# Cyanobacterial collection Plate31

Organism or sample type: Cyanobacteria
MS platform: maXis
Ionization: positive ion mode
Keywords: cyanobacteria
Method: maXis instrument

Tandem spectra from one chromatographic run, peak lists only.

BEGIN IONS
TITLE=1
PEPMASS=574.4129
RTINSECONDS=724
572.705 16
380.949 3
380.464 5
379.459 27
378.455 100
361.438 3
360.438 8
318.374 9
251.303 4
END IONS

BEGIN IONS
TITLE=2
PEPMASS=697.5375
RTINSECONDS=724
695.861 78
695.795 87
695.754 33
694.784 57
682.159 32
632.795 41
612.788 36
604.769 73
603.756 49
600.763 32
533.878 31
530.642 84
504.657 31
480.586 31
457.463 42
413.434 41
402.474 36
388.447 39
386.463 74
385.935 35
363.074 49
344.405 33
332.395 33
321.375 33
318.375 65
263.270 35
227.049 83
146.181 100
END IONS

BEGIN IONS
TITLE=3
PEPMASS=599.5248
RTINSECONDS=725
597.716 53
596.711 49
580.802 14
570.079 14
555.675 14
531.640 33
530.636 86
503.657 15
465.103 14
442.435 20
402.481 21
386.468 18
346.401 14
345.319 18
320.390 20
319.373 32
318.372 100
317.317 16
312.219 19
308.384 31
287.278 14
273.244 15
234.293 20
227.044 20
207.184 23
197.178 14
144.939 16
118.065 15
END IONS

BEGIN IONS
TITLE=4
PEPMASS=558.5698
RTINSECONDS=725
556.694 57
555.684 100
555.342 11
496.579 9
489.683 8
446.746 10
431.095 11
409.653 8
408.924 8
398.664 9
398.362 11
396.160 8
347.410 8
346.418 83
342.843 8
332.386 9
319.375 11
318.377 19
306.371 10
261.137 9
250.006 9
228.146 8
224.950 8
221.242 8
196.171 8
179.180 9
98.915 9
92.037 12
END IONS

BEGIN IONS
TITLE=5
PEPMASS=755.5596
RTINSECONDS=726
753.906 100
753.847 61
752.931 94
752.880 73
712.668 71
711.672 76
710.681 55
690.803 50
689.816 83
685.690 59
655.812 88
640.358 47
518.557 48
483.391 50
475.500 50
458.510 70
453.991 46
437.496 65
360.396 75
346.405 66
336.382 65
318.379 50
300.288 51
285.302 47
263.264 50
236.254 58
122.143 80
121.133 46
END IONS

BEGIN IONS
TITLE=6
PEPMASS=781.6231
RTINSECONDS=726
779.959 10
779.890 14
778.875 13
711.825 10
686.700 7
643.761 12
583.682 12
544.660 8
523.534 9
488.569 10
487.557 39
486.553 100
473.534 10
470.554 9
469.538 9
468.533 23
397.391 8
369.428 10
336.399 13
318.375 12
308.385 16
292.315 7
288.312 12
235.262 8
182.184 8
157.166 8
147.175 7
146.178 22
END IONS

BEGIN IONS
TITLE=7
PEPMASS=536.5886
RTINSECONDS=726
534.712 11
534.631 63
525.143 12
495.571 15
488.949 10
455.996 11
446.535 24
379.446 16
378.450 100
367.442 10
336.386 20
319.384 23
318.371 38
301.363 11
246.264 12
237.254 10
231.213 10
224.226 10
221.255 12
211.233 23
189.243 9
168.173 13
147.127 11
145.185 10
142.141 12
141.124 11
133.155 9
131.141 11
END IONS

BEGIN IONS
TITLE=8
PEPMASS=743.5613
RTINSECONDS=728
741.894 66
740.887 100
739.864 19
739.824 12
724.847 12
676.792 11
675.797 14
673.771 11
668.773 10
667.770 12
657.804 12
642.772 13
448.484 29
443.502 10
440.801 10
431.478 14
430.463 34
418.463 11
416.446 18
372.405 11
358.379 12
346.412 10
336.387 23
320.383 12
319.369 13
318.369 35
243.233 10
179.163 10
END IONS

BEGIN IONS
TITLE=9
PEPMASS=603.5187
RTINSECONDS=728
601.755 27
601.724 24
601.671 17
600.753 33
600.654 17
599.762 10
534.625 9
532.647 10
531.633 10
530.640 27
410.247 8
408.479 10
406.499 12
406.472 9
405.482 32
404.738 8
404.479 100
386.463 8
348.392 11
336.392 9
320.382 13
319.373 13
318.370 31
266.298 8
263.268 12
246.254 9
224.993 8
194.209 7
END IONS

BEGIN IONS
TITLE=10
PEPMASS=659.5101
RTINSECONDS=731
657.793 100
656.795 11
643.770 6
642.746 5
591.724 7
590.724 22
589.826 5
589.724 21
584.694 7
560.660 7
558.726 5
540.617 6
459.507 10
403.411 7
388.410 6
386.435 6
366.375 6
364.404 10
358.383 8
350.400 5
350.371 5
348.396 12
336.383 12
334.377 13
333.392 5
332.397 7
319.372 5
318.371 18
END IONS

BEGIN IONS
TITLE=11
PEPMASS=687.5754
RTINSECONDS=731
685.826 28
685.788 35
685.720 100
684.794 3
671.760 4
588.691 6
586.721 5
533.650 5
414.473 8
405.405 3
404.419 6
403.415 18
372.441 3
362.416 5
360.399 5
346.397 7
336.387 6
335.402 6
334.375 7
321.388 5
319.374 3
318.372 9
263.267 3
221.242 3
182.150 4
159.031 3
141.841 3
136.124 4
END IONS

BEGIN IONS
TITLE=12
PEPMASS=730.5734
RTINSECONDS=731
728.879 32
728.832 21
727.863 58
726.881 32
726.827 22
721.807 16
687.778 23
687.722 34
686.722 54
685.725 100
670.814 25
634.734 16
633.750 16
610.761 19
562.638 17
559.639 18
453.487 19
447.456 39
432.531 21
431.459 19
337.393 16
336.394 15
335.297 21
319.374 19
318.369 48
304.328 15
211.168 24
209.042 17
END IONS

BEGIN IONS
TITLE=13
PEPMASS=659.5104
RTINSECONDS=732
657.800 100
656.785 16
641.733 8
640.769 8
591.736 11
590.716 29
589.726 18
584.708 14
584.663 13
561.671 8
558.679 8
540.640 8
459.515 10
390.397 9
386.406 8
364.390 12
360.442 10
350.372 11
348.398 8
344.394 11
336.393 14
332.395 10
332.358 9
330.383 9
318.371 18
263.271 12
247.274 10
227.041 8
END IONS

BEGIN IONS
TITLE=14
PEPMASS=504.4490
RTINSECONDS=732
502.712 58
502.674 100
502.549 40
501.579 44
501.535 43
483.561 42
465.024 51
439.325 71
423.929 49
370.254 40
335.378 50
318.380 40
310.368 42
308.378 41
306.728 51
252.957 53
221.251 47
217.169 40
207.200 51
182.149 79
175.184 44
152.995 39
152.132 43
145.116 48
137.129 43
129.123 50
99.060 48
59.989 45
END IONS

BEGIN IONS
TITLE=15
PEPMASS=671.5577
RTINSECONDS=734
669.797 73
668.781 19
667.785 22
652.765 13
640.773 14
600.721 12
599.693 18
598.736 15
561.464 13
554.692 16
469.552 14
460.500 13
396.323 14
369.348 13
357.403 18
348.399 23
346.422 15
334.389 12
319.382 23
318.374 100
316.894 14
291.319 17
263.272 23
250.256 13
211.183 12
196.181 12
165.141 19
150.184 13
END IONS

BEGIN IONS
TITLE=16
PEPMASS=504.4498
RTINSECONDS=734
502.700 88
502.658 80
501.728 45
486.535 47
463.200 54
421.438 49
364.266 42
347.378 44
346.420 100
344.071 40
336.388 56
335.366 48
323.272 46
322.825 43
320.376 48
318.368 43
309.362 49
307.343 41
306.314 57
297.371 42
286.036 42
253.266 56
243.270 45
221.246 42
190.220 51
182.158 50
137.146 50
130.906 42
END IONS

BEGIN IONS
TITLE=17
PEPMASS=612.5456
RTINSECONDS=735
610.728 71
609.723 100
597.541 6
595.777 11
594.770 24
594.072 5
577.615 5
550.716 9
544.652 7
539.658 10
539.425 5
511.654 5
509.554 5
493.536 6
447.912 6
433.115 5
420.825 6
418.488 7
412.742 6
359.355 5
356.282 5
342.888 5
336.391 6
318.378 11
313.369 6
273.205 5
158.154 5
139.172 5
END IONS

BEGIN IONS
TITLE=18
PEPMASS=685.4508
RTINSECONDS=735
683.813 76
682.836 69
682.787 41
681.766 34
667.783 53
618.786 42
613.783 36
590.719 34
576.638 46
557.702 38
556.716 47
489.594 55
487.588 44
472.551 35
432.469 45
408.466 35
403.406 86
387.324 42
361.414 48
360.435 36
360.391 36
346.410 56
336.391 38
335.410 39
319.359 46
318.370 67
182.156 100
181.831 35
END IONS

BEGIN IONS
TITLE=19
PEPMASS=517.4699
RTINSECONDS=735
515.750 35
515.664 32
510.430 35
502.697 32
497.511 43
484.543 30
475.672 28
475.459 35
474.662 52
447.483 41
437.059 34
431.071 34
417.873 29
391.456 28
383.416 34
381.299 33
356.361 36
346.213 28
336.376 31
318.368 52
318.053 32
315.251 30
276.339 27
268.002 31
256.226 32
238.220 31
227.045 100
175.124 28
END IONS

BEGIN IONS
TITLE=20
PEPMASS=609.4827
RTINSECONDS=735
607.881 23
607.732 100
606.702 60
602.027 18
595.794 27
595.765 20
594.777 50
594.669 16
579.558 16
565.266 18
546.706 16
540.683 16
539.661 41
518.054 16
516.624 18
490.538 16
381.407 22
365.418 16
336.392 16
318.375 30
317.071 19
312.378 21
262.252 18
246.119 18
223.210 16
221.233 19
149.190 19
112.887 17
END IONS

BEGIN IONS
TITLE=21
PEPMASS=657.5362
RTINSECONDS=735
655.812 100
654.764 13
643.790 10
639.778 11
612.709 12
591.721 43
590.719 73
589.722 10
584.684 14
583.695 10
582.692 24
415.467 11
414.463 16
364.395 8
361.436 9
360.434 13
358.389 8
346.408 13
344.394 10
336.397 11
334.371 25
332.391 12
331.392 8
330.378 20
319.377 13
318.375 16
316.368 11
263.264 8
END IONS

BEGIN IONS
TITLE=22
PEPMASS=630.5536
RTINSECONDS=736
628.780 86
628.699 28
627.771 88
627.689 24
572.759 15
560.699 46
487.578 25
431.513 76
431.095 24
430.507 42
363.086 22
349.369 18
337.399 18
336.392 32
334.409 15
334.373 18
333.405 17
332.390 29
319.381 32
318.373 100
308.386 32
304.374 19
244.286 15
235.271 22
227.053 21
215.094 16
186.007 16
137.118 16
END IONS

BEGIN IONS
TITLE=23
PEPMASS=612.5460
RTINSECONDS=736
610.905 14
610.807 28
610.727 53
609.719 100
605.796 7
595.764 14
594.763 15
580.035 9
550.703 16
546.417 6
541.689 8
539.673 11
512.593 6
401.310 6
381.410 6
363.338 7
359.361 6
347.418 8
334.370 7
329.345 11
318.368 21
312.381 10
268.163 8
260.095 7
244.926 7
221.241 7
147.181 6
116.101 6
END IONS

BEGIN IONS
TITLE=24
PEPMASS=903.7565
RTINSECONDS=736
627.476 3
612.793 6
606.525 5
605.531 10
594.494 3
592.724 14
591.723 39
591.505 5
590.717 100
579.139 3
574.488 6
573.492 4
546.482 7
545.483 19
533.465 3
494.785 3
460.412 3
363.087 3
338.395 4
337.391 11
336.387 33
318.369 4
227.048 6
146.180 4
END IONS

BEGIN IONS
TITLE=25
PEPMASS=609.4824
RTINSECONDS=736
607.720 63
607.532 40
606.721 63
597.378 24
595.757 46
594.759 100
588.465 30
585.378 25
579.603 27
572.638 29
560.117 25
544.660 24
540.676 37
507.868 24
351.349 26
331.384 24
329.398 30
319.374 31
318.367 52
312.389 32
304.014 23
253.235 24
243.160 29
227.042 24
217.024 24
159.026 43
135.173 34
113.079 27
END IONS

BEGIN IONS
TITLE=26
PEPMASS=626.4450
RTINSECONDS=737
624.890 16
624.751 59
623.743 36
589.653 9
582.785 9
563.603 9
562.692 13
558.795 10
554.641 11
529.691 9
528.661 12
466.544 10
431.512 20
430.507 100
428.497 18
400.151 8
380.062 9
336.389 14
332.390 27
318.370 55
311.357 9
304.360 10
303.350 21
265.244 9
249.244 9
233.222 8
146.180 11
145.169 9
END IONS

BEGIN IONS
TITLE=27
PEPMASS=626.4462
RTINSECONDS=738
624.902 22
624.769 100
623.768 43
622.756 11
612.419 11
587.741 16
583.740 16
528.671 13
431.509 17
430.519 56
413.502 12
409.372 12
376.404 11
346.423 13
336.398 11
320.386 15
318.381 66
303.361 19
265.321 14
251.318 10
239.245 11
227.051 26
221.249 10
178.978 10
147.991 12
131.144 10
123.134 11
107.147 12
END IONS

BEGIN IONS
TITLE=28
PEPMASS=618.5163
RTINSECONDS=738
616.764 100
615.782 3
614.780 3
306.381 4
END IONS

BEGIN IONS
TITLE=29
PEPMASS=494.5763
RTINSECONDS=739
492.785 81
492.746 62
491.739 59
478.936 56
454.154 55
452.694 57
450.746 58
443.024 62
440.359 78
433.249 60
427.319 57
392.758 64
378.734 57
374.173 56
324.759 58
310.813 72
266.289 63
234.970 60
227.054 100
220.149 56
219.886 57
152.085 59
149.166 56
145.131 57
END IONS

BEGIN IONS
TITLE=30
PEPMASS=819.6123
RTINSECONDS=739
818.041 19
817.955 50
816.949 32
815.970 19
808.238 21
726.843 21
681.744 18
663.746 20
655.820 19
551.619 21
548.635 18
544.642 20
534.583 18
522.829 37
505.667 21
504.665 52
494.785 22
456.725 17
336.403 100
333.353 18
333.327 19
294.832 18
269.090 18
226.159 17
195.242 20
182.153 18
180.144 17
142.149 18
END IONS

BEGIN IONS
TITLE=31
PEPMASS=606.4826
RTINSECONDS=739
604.798 82
604.764 95
604.687 32
603.772 75
603.676 32
588.726 30
587.724 28
567.317 30
544.726 42
530.643 42
520.821 27
459.543 29
450.674 28
339.113 39
336.403 43
334.375 31
329.410 32
318.379 100
280.300 33
266.094 34
263.319 27
263.278 63
238.286 29
223.267 32
201.036 29
178.063 32
171.195 27
142.172 32
END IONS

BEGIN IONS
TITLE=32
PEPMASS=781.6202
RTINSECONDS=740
779.919 76
779.895 100
778.861 57
777.912 48
696.837 43
614.176 35
609.557 37
583.700 46
503.558 52
488.584 55
487.572 53
486.566 61
484.593 51
457.457 35
417.952 38
405.371 35
389.435 37
379.285 35
355.434 34
319.377 44
318.380 41
313.222 44
266.809 44
230.246 46
212.206 35
189.175 35
146.184 62
76.056 34
END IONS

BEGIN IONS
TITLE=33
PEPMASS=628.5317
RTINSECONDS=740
626.790 34
626.671 11
625.771 15
611.743 10
595.652 8
562.703 9
560.740 7
477.556 8
431.523 12
430.521 14
427.513 8
374.026 7
337.397 11
336.403 20
332.402 19
332.354 8
319.388 28
319.329 9
318.385 100
303.354 11
301.732 7
301.324 8
281.067 8
234.265 7
227.058 7
221.245 7
204.907 7
160.156 7
END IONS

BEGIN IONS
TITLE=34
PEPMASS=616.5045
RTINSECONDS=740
616.497 7
614.760 75
613.760 100
613.570 7
612.792 18
599.726 12
577.529 7
546.657 10
543.622 12
506.149 7
494.758 8
454.518 7
418.502 11
396.157 8
346.414 12
334.381 9
330.358 7
318.374 20
307.374 10
306.362 17
305.296 10
296.349 7
279.272 13
261.247 7
222.249 10
221.240 10
192.177 11
169.141 8
END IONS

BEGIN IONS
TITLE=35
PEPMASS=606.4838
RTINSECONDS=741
604.784 100
603.735 30
603.659 16
603.034 19
589.700 17
588.712 32
565.371 16
545.485 22
539.555 23
532.648 18
530.636 37
475.572 24
463.349 16
448.545 16
425.514 16
405.487 17
350.418 16
350.374 17
336.392 39
332.350 22
318.370 32
311.369 16
297.742 19
265.291 19
232.188 17
227.044 24
223.275 16
223.091 17
END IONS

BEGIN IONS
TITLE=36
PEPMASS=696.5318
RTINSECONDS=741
694.834 53
694.788 47
693.826 35
693.773 39
627.766 30
612.800 30
583.733 34
507.588 35
478.533 28
400.448 34
396.311 42
387.464 34
386.463 92
364.414 29
354.414 28
342.369 27
337.394 29
320.380 28
319.371 67
318.368 100
301.294 31
263.278 43
223.862 29
205.194 30
156.173 33
146.176 26
126.144 26
84.054 28
END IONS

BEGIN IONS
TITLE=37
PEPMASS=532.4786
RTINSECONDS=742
530.756 21
530.666 67
528.624 20
523.821 20
514.563 25
510.089 20
493.559 27
448.537 19
447.548 36
438.655 19
401.668 24
389.450 20
359.419 19
354.365 24
318.372 100
315.308 19
285.982 20
282.067 20
275.768 25
275.345 19
266.284 20
260.273 22
251.277 21
227.047 58
185.215 21
182.153 25
177.161 21
176.219 19
END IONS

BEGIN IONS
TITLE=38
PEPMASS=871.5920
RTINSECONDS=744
870.037 28
869.032 18
868.972 23
867.990 17
834.385 27
643.754 12
621.516 13
613.723 17
594.519 32
593.526 100
592.518 46
577.682 12
574.734 14
534.468 15
533.464 36
378.343 14
365.441 12
336.387 31
329.313 17
318.365 27
314.312 12
291.309 22
237.259 16
227.047 20
222.259 13
214.214 13
196.185 13
102.951 13
END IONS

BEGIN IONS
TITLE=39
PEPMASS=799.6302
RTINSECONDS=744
797.965 38
797.919 100
797.878 51
797.624 32
797.400 32
797.350 27
796.950 45
796.900 63
795.949 36
771.432 24
765.825 23
731.890 22
727.825 21
717.806 21
713.004 26
517.439 22
504.652 46
486.556 56
470.498 37
443.498 22
402.458 26
376.448 24
346.409 36
321.007 24
318.373 50
280.252 22
227.044 21
192.180 24
END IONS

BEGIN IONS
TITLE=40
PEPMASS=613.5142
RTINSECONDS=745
611.806 65
611.756 100
611.705 66
610.814 97
610.754 80
594.765 48
583.635 43
571.693 71
550.714 43
550.359 50
538.381 38
463.350 38
336.397 52
335.316 59
334.377 39
332.356 45
319.382 97
318.372 55
312.389 48
279.283 56
270.082 49
229.140 40
227.043 60
217.222 40
203.220 38
199.214 40
160.144 64
159.035 48
END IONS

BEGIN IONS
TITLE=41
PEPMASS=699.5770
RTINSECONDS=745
697.813 69
696.808 100
666.205 15
627.742 20
613.796 16
612.757 18
586.681 19
502.607 15
501.613 18
432.108 20
431.094 25
418.434 25
387.459 17
386.461 21
382.447 15
344.399 15
336.392 42
319.380 23
318.372 66
316.005 15
263.262 14
251.220 14
227.046 31
196.185 14
174.998 14
159.028 15
146.993 18
134.074 19
END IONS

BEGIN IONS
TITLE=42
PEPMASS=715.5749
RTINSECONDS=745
713.851 100
712.969 22
712.857 42
712.805 22
711.817 34
646.786 33
640.715 22
614.792 35
544.602 18
515.612 27
489.473 19
477.559 22
435.497 19
431.076 26
418.471 20
400.488 27
390.418 19
372.415 20
368.186 21
347.426 19
336.388 30
319.381 23
318.374 69
291.326 18
263.312 31
263.267 25
186.203 18
95.126 19
END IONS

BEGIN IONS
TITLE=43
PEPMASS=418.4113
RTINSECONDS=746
350.402 75
319.377 72
318.382 65
276.268 68
269.164 68
227.037 65
222.741 63
221.139 67
217.000 63
208.105 68
194.975 74
168.986 100
135.061 75
131.022 68
77.988 86
END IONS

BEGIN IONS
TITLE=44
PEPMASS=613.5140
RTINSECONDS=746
611.792 66
611.737 51
611.685 60
611.055 33
610.812 73
594.740 30
557.712 31
501.598 30
440.693 30
429.813 33
346.878 31
346.410 39
335.320 29
332.357 32
318.376 100
306.377 38
295.196 38
279.280 31
233.239 33
221.243 31
217.164 30
199.048 32
198.243 33
182.226 30
167.177 34
159.181 32
136.173 34
49.971 40
END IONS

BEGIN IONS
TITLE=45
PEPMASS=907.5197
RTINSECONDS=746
905.958 94
905.061 35
904.944 92
904.068 27
903.948 61
824.933 24
662.558 27
661.575 24
627.542 59
626.518 33
606.537 51
605.527 64
591.724 48
590.721 69
576.512 28
575.505 46
567.500 33
567.133 23
546.479 29
545.484 97
536.500 25
515.460 40
499.111 27
431.089 25
336.394 63
335.385 25
318.370 24
227.046 100
END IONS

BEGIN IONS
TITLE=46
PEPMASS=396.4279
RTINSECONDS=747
394.425 88
394.370 98
393.378 69
371.449 83
368.310 79
362.071 62
329.376 72
320.302 98
315.960 100
305.848 66
300.766 83
285.223 67
265.954 93
244.303 76
181.059 60
159.031 59
140.135 84
137.136 78
END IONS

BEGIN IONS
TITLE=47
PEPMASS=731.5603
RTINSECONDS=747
729.849 30
729.794 15
728.938 13
728.853 15
723.928 10
713.798 13
686.709 11
670.772 16
656.715 11
589.711 14
538.632 12
503.579 11
494.779 17
475.508 13
471.511 12
447.456 16
431.473 11
414.510 15
402.463 11
378.425 11
374.391 13
350.375 12
348.397 12
337.394 16
336.392 100
336.318 12
318.377 32
227.054 15
END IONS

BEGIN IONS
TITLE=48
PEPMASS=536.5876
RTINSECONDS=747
534.781 38
534.718 40
534.635 100
533.695 26
492.746 27
387.020 26
378.460 31
345.389 29
336.392 45
318.939 24
318.374 63
281.353 28
269.079 24
226.269 24
221.202 41
215.271 28
198.218 37
185.213 26
183.195 29
182.181 27
178.202 30
175.222 25
169.170 27
159.178 24
158.173 26
135.172 31
109.867 24
105.112 29
END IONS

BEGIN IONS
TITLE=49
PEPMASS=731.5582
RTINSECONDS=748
729.871 31
729.855 31
728.862 33
727.881 27
727.783 36
723.189 26
687.710 41
535.593 29
514.629 23
512.099 22
475.508 36
447.445 22
434.508 24
402.421 21
374.387 46
367.421 22
349.431 25
344.396 26
337.396 51
336.386 100
318.367 59
305.248 21
259.787 22
227.042 68
217.254 21
196.176 36
146.182 23
144.898 24
END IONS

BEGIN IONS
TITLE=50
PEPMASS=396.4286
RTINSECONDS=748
329.164 96
325.727 71
319.360 71
318.372 84
312.662 84
299.285 73
243.163 92
227.048 90
159.032 67
134.154 100
128.976 94
END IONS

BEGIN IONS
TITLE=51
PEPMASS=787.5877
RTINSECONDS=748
785.909 54
784.941 39
784.900 48
784.831 48
783.955 58
768.424 33
655.797 35
584.128 26
547.922 31
535.489 29
527.456 27
517.464 29
495.777 48
494.768 100
478.501 27
474.576 26
410.471 41
380.066 40
369.393 28
359.437 29
346.407 29
337.351 26
336.392 43
318.367 38
227.046 86
217.176 28
159.028 46
51.976 35
END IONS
